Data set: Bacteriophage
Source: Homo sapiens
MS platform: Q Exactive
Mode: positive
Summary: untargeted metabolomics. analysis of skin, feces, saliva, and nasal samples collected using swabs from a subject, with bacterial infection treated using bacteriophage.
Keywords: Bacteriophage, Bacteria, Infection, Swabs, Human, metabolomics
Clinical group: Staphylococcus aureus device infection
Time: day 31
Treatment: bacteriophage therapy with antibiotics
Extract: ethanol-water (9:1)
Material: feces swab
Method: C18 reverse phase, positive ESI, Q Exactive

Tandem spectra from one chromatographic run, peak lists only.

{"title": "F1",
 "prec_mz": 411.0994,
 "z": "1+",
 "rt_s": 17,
 "mz_array": [119.0190, 129.0036, 143.0191, 147.0140, 155.0190, 161.0296, 167.0190, 173.0295, 185.0295, 189.0252, 197.0298, 203.0397, 215.0398, 227.0405, 231.0353, 245.0509, 249.0458, 257.0506, 263.0613, 275.0616, 305.0722, 365.0948],
 "intensity_array": [21, 32, 123, 49, 81, 92, 37, 86, 151, 35, 55, 38, 41, 59, 44, 1000, 74, 60, 131, 110, 84, 44]}

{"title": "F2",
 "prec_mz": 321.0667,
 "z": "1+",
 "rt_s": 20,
 "mz_array": [143.0191, 155.0188, 157.0352, 161.0297, 173.0298, 185.0288, 201.0245, 213.0245, 219.0353, 231.0353, 237.0462, 242.0513, 249.0454, 261.0453, 321.0685],
 "intensity_array": [30, 53, 29, 33, 83, 29, 592, 189, 1000, 205, 34, 38, 97, 38, 100]}

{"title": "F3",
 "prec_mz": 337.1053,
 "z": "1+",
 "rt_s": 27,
 "mz_array": [192.0656, 193.0014, 217.0028, 217.0385, 239.3010, 337.1052],
 "intensity_array": [111, 95, 114, 197, 81, 1000]}

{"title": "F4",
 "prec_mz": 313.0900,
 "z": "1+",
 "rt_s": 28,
 "mz_array": [54.9051, 84.0810, 313.0903],
 "intensity_array": [39, 44, 1000]}

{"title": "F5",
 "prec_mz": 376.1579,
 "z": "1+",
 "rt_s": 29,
 "mz_array": [61.0487, 143.9828, 173.0786, 215.0232, 215.0898, 234.0444, 256.1157, 268.1154, 283.7934, 286.1277, 376.1585],
 "intensity_array": [52, 55, 81, 61, 130, 63, 121, 79, 68, 135, 1000]}

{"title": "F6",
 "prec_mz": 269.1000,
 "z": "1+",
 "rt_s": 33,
 "mz_array": [60.0711, 84.0813, 89.0601, 100.8956, 167.0700, 179.1545, 211.1092, 223.1138, 241.8389, 251.1402, 269.0980],
 "intensity_array": [38, 50, 57, 39, 119, 126, 57, 79, 49, 68, 1000]}

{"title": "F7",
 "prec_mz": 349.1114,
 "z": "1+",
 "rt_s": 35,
 "mz_array": [58.0497, 62.9755, 82.9689, 161.8759, 191.0597, 215.0592, 267.8832, 285.1872, 331.1419, 349.1100],
 "intensity_array": [48, 40, 48, 49, 74, 93, 50, 64, 157, 1000]}

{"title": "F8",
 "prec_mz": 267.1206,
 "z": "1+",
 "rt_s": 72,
 "mz_array": [68.0738, 100.1147, 182.0578, 193.9846, 210.0529],
 "intensity_array": [231, 255, 488, 253, 1000]}

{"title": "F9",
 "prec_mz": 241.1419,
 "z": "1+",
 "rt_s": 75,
 "mz_array": [100.9332, 223.0951, 241.1412],
 "intensity_array": [42, 122, 1000]}

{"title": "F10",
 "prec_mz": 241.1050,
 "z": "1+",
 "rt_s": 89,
 "mz_array": [70.0655, 76.0616, 86.1087, 99.0442, 177.1387, 181.0860, 194.8452, 197.0494, 215.0588, 218.0417, 223.0948, 223.1449, 241.1052],
 "intensity_array": [145, 46, 47, 73, 71, 54, 54, 55, 55, 56, 87, 99, 1000]}

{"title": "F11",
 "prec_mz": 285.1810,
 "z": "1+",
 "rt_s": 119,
 "mz_array": [121.0648, 154.8790, 181.7795, 193.1339, 247.9919, 249.1601, 267.1705, 285.1840],
 "intensity_array": [48, 42, 42, 77, 49, 203, 133, 1000]}

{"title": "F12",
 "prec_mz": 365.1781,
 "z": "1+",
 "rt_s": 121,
 "mz_array": [158.1103, 275.2210, 347.1679, 365.1786],
 "intensity_array": [31, 34, 1000, 977]}

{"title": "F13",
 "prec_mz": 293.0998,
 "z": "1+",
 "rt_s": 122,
 "mz_array": [85.1125, 99.0440, 221.0808, 229.0489, 233.0806, 262.0818, 275.0917, 293.1007],
 "intensity_array": [27, 79, 102, 34, 52, 55, 66, 1000]}

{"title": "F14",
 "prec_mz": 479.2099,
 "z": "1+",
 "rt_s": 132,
 "mz_array": [53.9792, 209.0787, 293.0147, 405.1751, 479.2099],
 "intensity_array": [36, 409, 60, 102, 1000]}

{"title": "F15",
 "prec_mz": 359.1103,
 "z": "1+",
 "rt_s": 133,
 "mz_array": [159.1445, 162.0285, 231.2819, 280.1686, 359.1098],
 "intensity_array": [51, 141, 55, 54, 1000]}

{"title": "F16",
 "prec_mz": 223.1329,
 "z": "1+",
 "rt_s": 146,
 "mz_array": [71.0496, 81.0336, 91.0543, 95.0492, 97.0647, 99.0441, 107.0492, 109.0649, 123.0804, 131.0852, 135.0442, 135.0806, 137.0599, 145.1015, 159.1169, 163.1118, 165.0913, 177.1265, 187.1119, 205.0173, 205.1192, 223.1302],
 "intensity_array": [115, 125, 244, 233, 106, 557, 173, 295, 256, 107, 372, 137, 106, 139, 153, 179, 142, 111, 136, 249, 180, 1000]}

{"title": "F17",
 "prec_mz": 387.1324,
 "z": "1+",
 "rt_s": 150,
 "mz_array": [213.0434, 231.0541, 249.0646, 254.0705, 387.1308],
 "intensity_array": [255, 1000, 425, 33, 303]}

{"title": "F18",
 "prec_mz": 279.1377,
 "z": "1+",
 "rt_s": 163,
 "mz_array": [81.0702, 107.0494, 131.0492, 132.0572, 149.0233, 197.0596, 199.0749, 205.0648, 211.0756, 219.0811, 223.0754, 223.1116, 225.0915, 233.0958, 233.1313, 237.0912, 238.0988, 251.1074, 251.1433, 258.0834, 261.1280, 279.1404],
 "intensity_array": [34, 51, 93, 64, 34, 23, 51, 27, 135, 61, 141, 34, 83, 32, 25, 338, 26, 51, 31, 23, 305, 1000]}

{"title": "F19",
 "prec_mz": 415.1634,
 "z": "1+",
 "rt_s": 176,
 "mz_array": [209.0477, 227.0592, 245.0699, 263.0804, 268.0858, 415.1642],
 "intensity_array": [26, 264, 1000, 585, 24, 347]}

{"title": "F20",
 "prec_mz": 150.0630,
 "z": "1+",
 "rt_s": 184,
 "mz_array": [96.0522, 105.0332, 106.0365, 150.0626],
 "intensity_array": [20, 242, 820, 1000]}

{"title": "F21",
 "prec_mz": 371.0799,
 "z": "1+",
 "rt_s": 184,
 "mz_array": [56.9653, 105.0334, 150.9840, 160.9905, 179.0016, 197.0121, 212.9845, 215.0227, 220.0289, 220.9898, 239.0003, 249.0429, 265.0158, 267.0541, 283.0263, 285.0649, 371.0803],
 "intensity_array": [38, 49, 65, 27, 167, 1000, 66, 393, 34, 34, 106, 23, 135, 453, 247, 126, 397]}

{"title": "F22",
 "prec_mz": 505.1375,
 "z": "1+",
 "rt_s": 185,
 "mz_array": [163.0278, 179.0014, 197.0121, 215.0226, 249.0446, 267.0542, 285.0643, 295.0490, 311.0805, 313.0600, 459.1316],
 "intensity_array": [59, 73, 406, 170, 29, 706, 208, 1000, 52, 121, 35]}

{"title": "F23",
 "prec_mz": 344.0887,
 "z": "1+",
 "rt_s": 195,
 "mz_array": [60.0448, 182.0527, 329.0662, 344.0894],
 "intensity_array": [25, 21, 1000, 450]}

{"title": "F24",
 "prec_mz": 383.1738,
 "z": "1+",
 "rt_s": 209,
 "mz_array": [56.9653, 99.0441, 101.0605, 123.0416, 185.0849, 201.0804, 203.0952, 211.0661, 211.1449, 221.1063, 229.0748, 247.0855, 252.0920, 265.0963, 365.1948],
 "intensity_array": [20, 51, 21, 199, 31, 27, 173, 22, 24, 60, 412, 1000, 25, 60, 34]}

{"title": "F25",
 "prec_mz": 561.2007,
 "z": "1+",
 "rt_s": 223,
 "mz_array": [89.0599, 179.0015, 197.0120, 215.0228, 237.0439, 295.0855, 313.0959, 323.0805, 341.0916],
 "intensity_array": [43, 64, 435, 190, 27, 390, 125, 1000, 111]}

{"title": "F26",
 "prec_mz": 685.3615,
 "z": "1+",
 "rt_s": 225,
 "mz_array": [124.9013, 179.0016, 197.0120, 215.0230, 237.0444, 295.0847, 313.0937, 337.1297, 393.2085, 411.2208, 429.2307, 436.7814, 447.1693, 447.2415, 465.1851, 465.2517, 472.9001, 483.2641, 539.8792, 601.1368, 629.0462, 685.3630],
 "intensity_array": [38, 92, 556, 285, 43, 268, 72, 45, 251, 1000, 715, 39, 363, 493, 81, 865, 35, 121, 37, 39, 43, 308]}

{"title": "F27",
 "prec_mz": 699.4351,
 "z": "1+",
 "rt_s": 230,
 "mz_array": [229.0748, 247.0853, 251.0952, 269.1060, 287.1167, 333.1735, 351.1843, 369.1949, 370.1981, 387.2056, 410.2210],
 "intensity_array": [113, 53, 25, 156, 45, 78, 132, 1000, 25, 413, 34]}

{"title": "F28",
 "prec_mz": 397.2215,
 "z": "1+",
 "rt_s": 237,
 "mz_array": [55.0548, 67.0546, 69.0335, 69.0698, 79.0544, 81.0702, 83.0858, 93.0699, 95.0852, 97.1013, 107.0856, 109.1015, 117.0694, 125.0962, 135.0804, 143.1060, 153.0911, 171.1016, 189.1122, 227.1280, 245.1385, 397.2188],
 "intensity_array": [208, 239, 69, 40, 136, 124, 221, 93, 62, 733, 231, 120, 60, 1000, 162, 71, 147, 189, 945, 408, 229, 876]}

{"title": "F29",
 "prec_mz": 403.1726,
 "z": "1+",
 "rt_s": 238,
 "mz_array": [67.0545, 71.0492, 105.0335, 109.1012, 149.0596, 149.0964, 153.1275, 159.1167, 398.4678, 403.1677],
 "intensity_array": [37, 46, 42, 44, 59, 50, 38, 52, 59, 1000]}

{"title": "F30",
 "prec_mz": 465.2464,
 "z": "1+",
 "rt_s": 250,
 "mz_array": [81.0701, 89.0598, 90.0632, 105.0334, 106.0369, 107.0861, 109.1012, 119.0856, 123.0419, 125.0961, 149.0235, 149.0598, 150.0270, 150.0632, 193.0862, 194.0890, 217.1436, 237.0760, 249.1098, 305.1357, 342.1041, 465.2428],
 "intensity_array": [31, 277, 55, 144, 69, 33, 31, 39, 59, 42, 479, 1000, 228, 620, 156, 149, 44, 30, 334, 68, 30, 580]}
